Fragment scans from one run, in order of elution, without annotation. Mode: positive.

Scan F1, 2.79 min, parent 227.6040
BEGIN PEAKS
139.0499		17
145.0150		19
161.0639		63
163.0257		33
183.0770		64
189.0429		27
205.0887		100
206.0871		8
207.0515		37
225.0603		13
END PEAKS

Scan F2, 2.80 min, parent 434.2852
BEGIN PEAKS
89.0579		33
133.0839		38
177.1099		19
221.1369		7
371.2267		3
415.2526		100
416.2563		20
417.2579		5
432.2792		33
END PEAKS

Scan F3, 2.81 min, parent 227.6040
BEGIN PEAKS
117.0378		11
145.0146		51
161.0628		53
181.0383		25
183.0738		46
184.0827		10
189.0397		66
205.0909		100
206.0892		13
207.0535		45
END PEAKS

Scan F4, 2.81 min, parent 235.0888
BEGIN PEAKS
125.0321		32
146.0405		47
161.0636		44
168.0481		34
181.0632		31
205.0909		88
207.0539		31
212.0774		42
233.0701		46
235.0848		100
END PEAKS

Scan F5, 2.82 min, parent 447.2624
BEGIN PEAKS
89.0583		27
103.0370		52
133.0844		34
147.0636		11
177.1079		15
191.0896		10
393.2083		20
429.2316		100
430.2393		19
447.2617		13
END PEAKS

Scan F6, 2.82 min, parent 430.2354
BEGIN PEAKS
87.0427		5
89.0580		32
103.0371		13
133.0838		38
177.1093		21
221.1366		6
371.2261		3
415.2521		100
416.2550		9
END PEAKS

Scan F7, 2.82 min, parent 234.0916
BEGIN PEAKS
104.0310		5
132.9749		5
138.0295		5
146.0415		7
161.0622		16
174.0694		11
183.0733		12
194.9246		5
205.0882		20
234.0926		100
END PEAKS

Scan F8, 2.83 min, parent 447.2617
BEGIN PEAKS
87.0428		9
89.0580		28
103.0376		45
133.0854		35
177.1106		17
221.1357		9
393.2068		13
429.2321		100
430.2347		31
447.2625		11
END PEAKS

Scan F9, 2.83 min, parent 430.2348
BEGIN PEAKS
87.0423		6
89.0579		45
103.0378		25
133.0842		67
177.1099		27
221.1369		11
235.1181		8
309.1917		5
415.2527		100
416.2523		14
END PEAKS

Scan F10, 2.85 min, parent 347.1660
BEGIN PEAKS
114.0675		2
133.0739		2
181.0349		2
201.0296		2
231.0793		3
234.0910		3
275.1382		2
310.8399		2
345.1505		27
347.1664		100
END PEAKS

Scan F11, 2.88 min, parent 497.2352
BEGIN PEAKS
495.2412		100
497.2360		95
END PEAKS

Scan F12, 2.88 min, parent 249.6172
BEGIN PEAKS
139.0496		9
145.0166		23
161.0628		40
163.0257		43
183.0751		12
189.0382		16
205.0891		52
207.0531		51
227.1034		100
233.0685		29
END PEAKS

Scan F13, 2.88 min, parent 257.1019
BEGIN PEAKS
138.0300		50
147.0376		48
160.0421		34
161.0620		14
182.0588		21
183.0724		12
204.0701		21
205.0120		20
235.0897		11
257.1001		100
END PEAKS

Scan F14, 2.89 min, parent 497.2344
BEGIN PEAKS
437.2338		8
495.2400		100
497.2378		37
END PEAKS

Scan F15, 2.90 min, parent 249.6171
BEGIN PEAKS
139.0513		14
145.0147		19
161.0633		41
163.0270		29
183.0746		34
189.0423		23
205.0895		25
207.0511		36
227.1035		100
233.0672		22
END PEAKS

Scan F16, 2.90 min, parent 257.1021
BEGIN PEAKS
89.0590		24
117.0373		14
138.0331		19
145.0181		18
147.0343		17
160.0424		23
205.0871		34
225.0826		16
227.1004		27
257.1019		100
END PEAKS

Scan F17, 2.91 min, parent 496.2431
BEGIN PEAKS
437.2353		44
438.2383		9
496.2441		100
END PEAKS

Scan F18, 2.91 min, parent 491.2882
BEGIN PEAKS
87.0422		11
89.0583		27
103.0370		40
133.0842		40
147.0636		8
177.1104		15
437.2329		24
473.2600		100
474.2593		26
491.2924		18
END PEAKS

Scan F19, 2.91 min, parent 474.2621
BEGIN PEAKS
87.0415		4
89.0582		38
103.0369		9
133.0843		38
177.1105		21
221.1365		8
265.1638		4
415.2531		3
459.2789		100
460.2824		13
END PEAKS

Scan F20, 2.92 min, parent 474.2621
BEGIN PEAKS
87.0415		5
89.0581		47
103.0367		10
133.0834		47
147.0644		4
177.1111		21
191.0892		5
221.1359		8
459.2789		100
460.2815		11
END PEAKS

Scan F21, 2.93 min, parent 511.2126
BEGIN PEAKS
89.9347		3
178.0136		4
393.2096		3
451.2091		9
451.2448		5
509.2195		100
END PEAKS

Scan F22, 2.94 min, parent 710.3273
BEGIN PEAKS
208.0525		10
233.0726		12
260.9961		12
365.1580		13
424.9546		10
453.5511		12
610.3997		14
613.3386		100
614.3460		60
692.2872		12
END PEAKS

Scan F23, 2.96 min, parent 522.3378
BEGIN PEAKS
89.0581		32
133.0840		38
177.1098		20
221.1359		7
265.1629		4
503.3055		100
504.3087		22
505.3099		5
520.3320		93
522.3377		5
END PEAKS

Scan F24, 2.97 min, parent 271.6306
BEGIN PEAKS
145.0138		19
161.0625		34
183.0765		26
189.0403		18
205.0906		16
207.0523		36
227.1027		44
233.0679		43
249.1170		100
251.0769		34
END PEAKS

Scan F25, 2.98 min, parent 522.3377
BEGIN PEAKS
89.0581		31
133.0840		37
177.1098		20
221.1369		8
265.1634		5
503.3053		100
504.3092		22
505.3110		5
520.3325		98
522.3375		6
END PEAKS

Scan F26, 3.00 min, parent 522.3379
BEGIN PEAKS
87.0426		4
89.0583		47
133.0838		43
177.1098		22
221.1368		7
503.3051		100
504.3095		22
505.3112		6
520.3317		88
522.3378		4
END PEAKS

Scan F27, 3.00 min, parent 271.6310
BEGIN PEAKS
161.0618		19
183.0773		35
189.0416		42
205.0895		24
207.0520		27
218.0961		19
227.0997		26
233.0660		32
249.1157		100
251.0776		48
END PEAKS

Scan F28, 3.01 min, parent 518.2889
BEGIN PEAKS
87.0426		5
89.0582		40
103.0368		20
133.0838		48
177.1103		26
221.1362		9
235.1154		6
265.1640		6
503.3045		100
504.3072		14
END PEAKS

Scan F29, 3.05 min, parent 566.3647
BEGIN PEAKS
89.0582		22
133.0841		24
177.1102		12
221.1367		4
547.3322		63
548.3357		16
549.3369		4
564.3590		100
566.3636		6
END PEAKS

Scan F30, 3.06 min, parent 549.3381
BEGIN PEAKS
87.0428		7
89.0581		76
133.0839		90
134.0878		6
177.1103		49
221.1361		14
265.1637		9
309.1888		7
547.3325		100
549.3384		6
END PEAKS

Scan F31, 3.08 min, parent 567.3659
BEGIN PEAKS
89.0583		42
133.0841		47
134.0878		4
177.1099		21
221.1359		7
547.3326		80
548.3357		31
549.3372		6
564.3585		100
565.3617		49
END PEAKS

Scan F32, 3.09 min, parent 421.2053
BEGIN PEAKS
89.0569		9
121.0755		7
136.0658		6
165.0634		7
325.9979		8
334.7797		6
343.1305		6
397.1821		6
419.2234		49
421.2046		100
END PEAKS

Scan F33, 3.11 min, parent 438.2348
BEGIN PEAKS
89.0567		49
133.0863		17
134.0548		13
135.0997		11
177.1058		13
179.0468		11
347.1756		14
435.2203		66
436.2211		100
438.2392		11
END PEAKS

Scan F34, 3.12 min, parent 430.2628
BEGIN PEAKS
87.0423		100
133.0857		24
160.9599		11
177.1083		21
326.1550		11
373.9480		11
413.2365		53
415.2444		13
428.2517		26
430.2613		46
END PEAKS

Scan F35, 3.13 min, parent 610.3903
BEGIN PEAKS
89.0580		18
133.0840		20
177.1093		9
591.3583		43
592.3625		11
608.3846		100
610.3902		7
END PEAKS

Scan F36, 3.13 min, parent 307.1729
BEGIN PEAKS
80.0554		13
89.0583		100
133.0832		62
134.0844		16
144.0746		50
166.0855		32
177.1078		23
188.1023		28
221.1398		15
307.1691		29
END PEAKS

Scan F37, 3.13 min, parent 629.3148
BEGIN PEAKS
315.1566		3
315.6577		2
317.1500		1
627.3193		39
629.3141		100
END PEAKS

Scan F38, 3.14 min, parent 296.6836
BEGIN PEAKS
80.0538		26
89.0579		96
90.0607		7
102.0657		33
124.0782		27
133.0842		100
134.0860		7
146.0937		9
155.0971		27
177.1102		37
END PEAKS

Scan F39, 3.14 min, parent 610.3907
BEGIN PEAKS
89.0581		21
133.0838		21
177.1098		9
221.1360		3
591.3583		43
592.3617		13
608.3850		100
610.3909		7
END PEAKS

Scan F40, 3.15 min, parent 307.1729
BEGIN PEAKS
89.0584		93
89.9775		11
107.0834		20
133.0831		100
144.0741		67
149.0356		12
166.0872		29
173.0677		12
177.1104		33
193.0616		11
END PEAKS

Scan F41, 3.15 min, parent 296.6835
BEGIN PEAKS
80.0534		25
89.0582		75
102.0662		24
111.0721		12
124.0805		26
133.0845		100
146.0906		11
155.0971		26
177.1088		33
221.1358		9
END PEAKS

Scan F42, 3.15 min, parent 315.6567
BEGIN PEAKS
89.0584		18
166.0914		9
205.0914		8
207.0510		14
233.0681		12
240.1117		7
251.0791		17
277.0951		11
293.1439		22
315.6560		100
END PEAKS

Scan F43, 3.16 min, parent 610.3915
BEGIN PEAKS
89.0581		25
133.0836		27
177.1101		10
221.1369		3
591.3586		45
592.3629		11
608.3846		100
610.3907		7
END PEAKS

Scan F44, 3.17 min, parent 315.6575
BEGIN PEAKS
89.0614		13
144.0743		13
161.0637		14
166.0891		14
189.0422		17
207.0520		13
233.0668		11
251.0807		11
293.1405		25
315.6572		100
END PEAKS

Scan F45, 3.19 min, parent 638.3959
BEGIN PEAKS
87.0425		8
89.0583		58
133.0838		84
177.1102		46
221.1376		19
265.1628		12
353.2144		8
635.3849		100
636.3896		42
638.3940		8
END PEAKS

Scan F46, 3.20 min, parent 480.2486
BEGIN PEAKS
89.0574		5
133.0820		4
134.0556		4
165.0681		3
188.1032		3
209.1001		3
420.2207		4
471.7574		3
477.3003		3
480.2478		100
END PEAKS

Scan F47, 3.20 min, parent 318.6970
BEGIN PEAKS
80.0530		16
89.0582		100
102.0656		24
124.0792		20
133.0841		94
146.0924		13
155.0972		30
177.1101		41
199.1238		8
221.1365		11
END PEAKS

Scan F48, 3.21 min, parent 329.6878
BEGIN PEAKS
89.0580		100
90.0608		6
133.0842		44
144.0747		67
166.0875		63
177.1109		35
188.1013		39
210.1150		14
221.1356		9
232.1290		8
END PEAKS

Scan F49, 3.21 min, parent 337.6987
BEGIN PEAKS
89.0576		100
133.0835		60
144.0749		49
166.0875		45
188.1019		34
207.0522		32
233.0666		41
251.0798		40
315.1530		47
329.1866		51
END PEAKS

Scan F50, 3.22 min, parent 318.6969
BEGIN PEAKS
80.0532		14
87.0424		7
89.0583		100
102.0653		21
124.0790		23
133.0842		85
146.0922		11
155.0972		24
177.1105		41
221.1383		7
END PEAKS

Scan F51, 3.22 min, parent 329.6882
BEGIN PEAKS
87.0409		18
89.0578		100
133.0832		60
144.0745		57
166.0892		81
177.1093		20
188.1021		38
210.1149		9
221.1368		20
295.0891		8
END PEAKS

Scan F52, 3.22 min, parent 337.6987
BEGIN PEAKS
89.0577		100
133.0853		62
144.0760		69
166.0902		69
188.1038		60
189.0405		37
207.0493		41
240.1116		36
315.1523		58
329.1868		40
END PEAKS

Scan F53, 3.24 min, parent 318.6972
BEGIN PEAKS
80.0530		14
87.0409		7
89.0578		100
91.0614		10
102.0669		17
124.0785		24
133.0838		78
155.0984		14
177.1107		41
199.1239		18
END PEAKS

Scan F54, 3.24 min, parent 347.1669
BEGIN PEAKS
108.0307		7
134.0895		8
166.0867		7
175.0934		7
197.0089		7
277.0991		7
295.0935		10
345.1502		10
345.6592		15
347.1672		100
END PEAKS

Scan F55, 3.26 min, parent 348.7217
BEGIN PEAKS
80.0535		12
89.0579		100
133.0843		85
144.0743		19
155.0971		17
166.0882		18
177.1112		51
199.1233		17
221.1353		17
340.2088		15
END PEAKS

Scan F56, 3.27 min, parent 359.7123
BEGIN PEAKS
89.0582		100
133.0841		72
144.0762		53
166.0876		71
177.1116		31
188.1014		63
210.1155		34
232.1267		29
337.1709		22
351.1994		37
END PEAKS

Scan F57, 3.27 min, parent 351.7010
BEGIN PEAKS
87.0423		6
89.0582		100
133.0833		58
144.0753		57
166.0883		68
177.1107		33
188.1012		29
210.1148		21
221.1367		10
232.1277		10
END PEAKS

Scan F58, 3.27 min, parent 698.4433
BEGIN PEAKS
89.0583		25
133.0840		24
177.1104		9
679.4106		28
680.4165		7
696.4389		100
698.4432		8
END PEAKS

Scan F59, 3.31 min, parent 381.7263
BEGIN PEAKS
89.0582		100
133.0838		59
144.0753		36
166.0884		59
177.1094		32
188.1013		60
210.1147		38
232.1269		17
373.2121		54
373.7142		16
END PEAKS

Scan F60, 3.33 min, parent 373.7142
BEGIN PEAKS
89.0580		100
133.0835		57
134.0881		9
144.0750		55
166.0882		66
177.1093		27
188.1018		23
210.1144		28
221.1370		9
232.1273		8
END PEAKS

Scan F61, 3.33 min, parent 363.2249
BEGIN PEAKS
80.0528		15
89.0577		73
102.0659		22
124.0789		17
133.0838		100
146.0917		14
155.0973		27
177.1103		43
199.1244		7
221.1356		10
END PEAKS

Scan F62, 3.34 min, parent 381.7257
BEGIN PEAKS
89.0581		100
133.0832		77
144.0760		48
166.0879		59
177.1118		29
188.1007		46
210.1134		26
232.1264		24
254.1398		14
373.2123		41
END PEAKS

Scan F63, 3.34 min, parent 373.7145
BEGIN PEAKS
89.0578		100
133.0847		62
144.0749		80
166.0862		83
175.0930		12
177.1099		35
178.1119		11
188.1020		70
221.1353		22
232.1308		14
END PEAKS

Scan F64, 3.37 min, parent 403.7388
BEGIN PEAKS
89.0580		100
133.0842		68
144.0751		37
166.0887		47
177.1104		31
188.1014		45
210.1141		27
221.1374		23
395.2253		62
395.7267		21
END PEAKS

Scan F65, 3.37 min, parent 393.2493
BEGIN PEAKS
80.0525		14
89.0578		100
133.0836		94
144.0754		19
155.0965		23
166.0869		19
177.1101		43
188.1023		12
199.1242		14
221.1364		28
END PEAKS

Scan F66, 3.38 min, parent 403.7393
BEGIN PEAKS
89.0577		100
133.0843		75
144.0739		38
166.0877		65
177.1109		33
188.1019		70
210.1134		39
221.1368		27
254.1419		25
395.2261		81
END PEAKS

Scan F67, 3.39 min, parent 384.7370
BEGIN PEAKS
80.0534		9
89.0582		100
102.0658		21
124.0794		12
133.0838		86
146.0908		12
155.0968		34
177.1101		48
199.1225		7
221.1365		13
END PEAKS

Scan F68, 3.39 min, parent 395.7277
BEGIN PEAKS
89.0579		100
133.0836		84
134.0878		11
144.0761		44
166.0880		63
177.1100		30
188.1031		39
210.1191		12
232.1298		18
254.1417		8
END PEAKS

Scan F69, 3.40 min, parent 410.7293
BEGIN PEAKS
89.0579		100
103.0364		58
133.0837		82
147.0675		33
166.0883		75
188.1000		49
217.1024		37
227.1028		36
239.1201		39
402.2099		52
END PEAKS

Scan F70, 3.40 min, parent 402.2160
BEGIN PEAKS
89.0575		100
133.0844		100
144.0756		22
166.0859		21
177.1090		29
188.1001		41
210.1156		44
217.1064		22
221.1355		31
232.1291		28
END PEAKS

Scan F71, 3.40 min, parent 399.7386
BEGIN PEAKS
80.0547		25
89.0579		100
102.0665		28
103.0380		47
133.0845		93
155.0967		32
177.1090		37
199.1200		35
221.1366		47
384.2340		28
END PEAKS

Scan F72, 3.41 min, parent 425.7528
BEGIN PEAKS
89.0584		100
133.0837		84
144.0757		32
166.0893		55
177.1116		55
188.1017		44
210.1151		30
221.1363		23
232.1277		44
417.2390		85
END PEAKS

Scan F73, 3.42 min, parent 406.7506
BEGIN PEAKS
80.0535		11
89.0580		100
102.0666		21
124.0792		21
133.0834		90
146.0926		18
155.0968		34
177.1095		43
199.1247		21
221.1360		10
END PEAKS

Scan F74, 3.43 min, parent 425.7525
BEGIN PEAKS
89.0582		92
133.0833		100
166.0886		55
177.1108		48
188.1022		63
210.1132		39
232.1274		29
406.2447		26
417.2386		77
417.7414		30
END PEAKS

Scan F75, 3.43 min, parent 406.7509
BEGIN PEAKS
80.0529		12
89.0577		100
102.0649		15
124.0788		23
133.0843		96
146.0924		12
155.0978		34
177.1098		61
199.1247		18
221.1378		19
END PEAKS

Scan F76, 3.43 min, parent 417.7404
BEGIN PEAKS
89.0587		100
133.0839		75
144.0771		15
166.0885		42
177.1102		43
188.1019		33
210.1142		15
221.1367		16
232.1272		14
254.1407		12
END PEAKS

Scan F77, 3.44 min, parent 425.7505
BEGIN PEAKS
89.0580		100
133.0844		57
144.0773		32
151.0661		18
166.0878		33
177.1097		24
188.1008		42
210.1147		35
232.1285		30
417.2395		45
END PEAKS

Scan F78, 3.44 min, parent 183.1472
BEGIN PEAKS
119.0840		6
141.9537		29
152.0730		7
156.1377		97
157.1404		9
159.9666		7
164.0584		5
178.9902		5
183.1461		100
END PEAKS

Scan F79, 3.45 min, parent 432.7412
BEGIN PEAKS
89.0586		100
103.0374		53
133.0853		69
155.0990		36
166.0876		48
184.1037		25
188.0978		41
210.1137		33
217.1051		65
240.1173		29
END PEAKS

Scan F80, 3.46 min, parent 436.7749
BEGIN PEAKS
89.0577		81
124.0793		17
133.0836		100
155.0963		17
166.0886		23
177.1107		52
188.0997		19
199.1243		21
221.1351		25
435.2199		48
END PEAKS

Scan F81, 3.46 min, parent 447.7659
BEGIN PEAKS
89.0581		100
133.0839		66
144.0748		24
166.0869		42
177.1099		39
188.1014		31
210.1151		22
232.1292		23
439.2538		52
439.7544		36
END PEAKS

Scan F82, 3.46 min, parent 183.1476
BEGIN PEAKS
97.9618		11
113.9632		10
131.9714		12
136.9308		9
141.9542		7
156.1370		100
157.1158		8
159.9631		24
176.9815		7
183.1488		55
END PEAKS

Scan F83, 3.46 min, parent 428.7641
BEGIN PEAKS
80.0535		12
89.0580		90
90.0612		14
102.0667		21
124.0796		14
133.0839		100
155.0984		23
177.1100		67
199.1226		15
221.1380		23
END PEAKS

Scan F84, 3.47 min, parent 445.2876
BEGIN PEAKS
89.0585		100
133.0841		82
144.0749		38
166.0887		32
177.1095		48
188.1030		41
210.1145		28
232.1268		29
428.2613		51
443.2361		39
END PEAKS

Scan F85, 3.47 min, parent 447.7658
BEGIN PEAKS
89.0576		87
133.0834		100
144.0750		40
166.0875		42
177.1110		28
188.1025		49
210.1151		49
254.1416		31
439.2513		59
439.7578		30
END PEAKS

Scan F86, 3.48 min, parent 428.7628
BEGIN PEAKS
89.0578		100
102.0657		23
124.0796		17
131.0649		9
133.0841		94
146.0920		10
155.0985		37
177.1100		67
199.1234		19
221.1380		21
END PEAKS

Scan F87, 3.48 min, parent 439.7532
BEGIN PEAKS
89.0575		100
133.0842		91
144.0749		61
166.0898		83
177.1105		73
188.1006		31
221.1365		26
232.1280		22
254.1433		35
437.2390		26
END PEAKS

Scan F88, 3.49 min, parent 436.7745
BEGIN PEAKS
89.0583		100
133.0841		82
155.0967		19
166.0884		22
177.1097		56
188.0998		17
199.1242		45
210.1153		14
221.1366		24
435.2219		13
END PEAKS

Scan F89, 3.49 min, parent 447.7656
BEGIN PEAKS
87.0422		19
89.0584		100
133.0844		83
144.0736		28
166.0887		32
177.1083		50
188.1008		39
210.1129		20
217.1008		23
439.2536		41
END PEAKS

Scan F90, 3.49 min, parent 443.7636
BEGIN PEAKS
87.0422		28
89.0584		100
103.0373		69
133.0851		94
144.0752		29
166.0856		44
177.1113		26
188.0999		32
199.1195		51
221.1381		37
END PEAKS

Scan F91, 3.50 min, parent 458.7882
BEGIN PEAKS
89.0583		88
133.0844		100
144.0742		21
155.0965		18
166.0886		20
177.1104		67
199.1237		19
243.1488		21
450.2785		17
457.2337		57
END PEAKS

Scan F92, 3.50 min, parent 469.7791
BEGIN PEAKS
89.0581		100
133.0843		74
166.0871		32
177.1100		45
188.1021		55
210.1147		36
221.1389		32
232.1294		30
461.2624		71
461.7634		30
END PEAKS

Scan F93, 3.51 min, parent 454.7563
BEGIN PEAKS
87.0404		20
89.0576		100
133.0845		93
155.1006		28
177.1125		28
195.0900		22
217.1059		46
261.1346		18
446.2813		18
453.1640		30
END PEAKS

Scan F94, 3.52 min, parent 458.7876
BEGIN PEAKS
89.0585		80
133.0843		100
144.0753		23
155.0988		15
166.0881		19
177.1102		55
188.1015		20
199.1239		16
221.1354		28
457.2365		26
END PEAKS

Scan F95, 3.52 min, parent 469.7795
BEGIN PEAKS
89.0576		100
133.0834		90
144.0769		46
166.0876		24
177.1113		47
188.1009		35
221.1380		39
450.2759		28
461.2689		51
461.7636		29
END PEAKS

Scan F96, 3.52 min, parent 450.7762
BEGIN PEAKS
87.0431		18
89.0581		84
102.0660		11
124.0790		26
133.0838		100
146.0929		8
155.0976		44
177.1099		59
199.1241		17
221.1355		25
END PEAKS

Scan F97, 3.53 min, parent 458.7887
BEGIN PEAKS
87.0421		15
89.0580		100
103.0346		16
133.0835		86
144.0734		18
155.0976		23
166.0903		17
177.1105		60
199.1240		22
221.1369		27
END PEAKS

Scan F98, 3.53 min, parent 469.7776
BEGIN PEAKS
89.0577		100
133.0837		95
134.0879		41
144.0745		28
166.0881		41
177.1102		41
188.1007		34
221.1368		33
458.7857		41
461.2662		81
END PEAKS

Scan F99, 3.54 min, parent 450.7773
BEGIN PEAKS
80.0544		21
89.0577		100
102.0663		31
124.0785		17
133.0847		82
146.0946		17
155.0951		40
177.1104		62
199.1270		16
221.1343		31
END PEAKS

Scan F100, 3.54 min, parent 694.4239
BEGIN PEAKS
87.0431		39
89.0564		11
131.0688		7
230.1137		5
498.5081		5
670.0121		6
677.3904		19
678.3979		12
692.4069		5
694.4220		100
END PEAKS

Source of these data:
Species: Homo sapiens
MS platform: maXis impact HD
Preparation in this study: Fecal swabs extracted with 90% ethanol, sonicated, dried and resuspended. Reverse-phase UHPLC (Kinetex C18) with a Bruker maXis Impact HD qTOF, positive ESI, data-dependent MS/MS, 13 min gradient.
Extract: 90% ethanol-water
Method: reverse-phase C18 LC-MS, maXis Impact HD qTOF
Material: stool (fecal swab)
Data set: American Gut Phase 1 - Metabolomics
Tags: human, stool, fecal, metabolome
Repository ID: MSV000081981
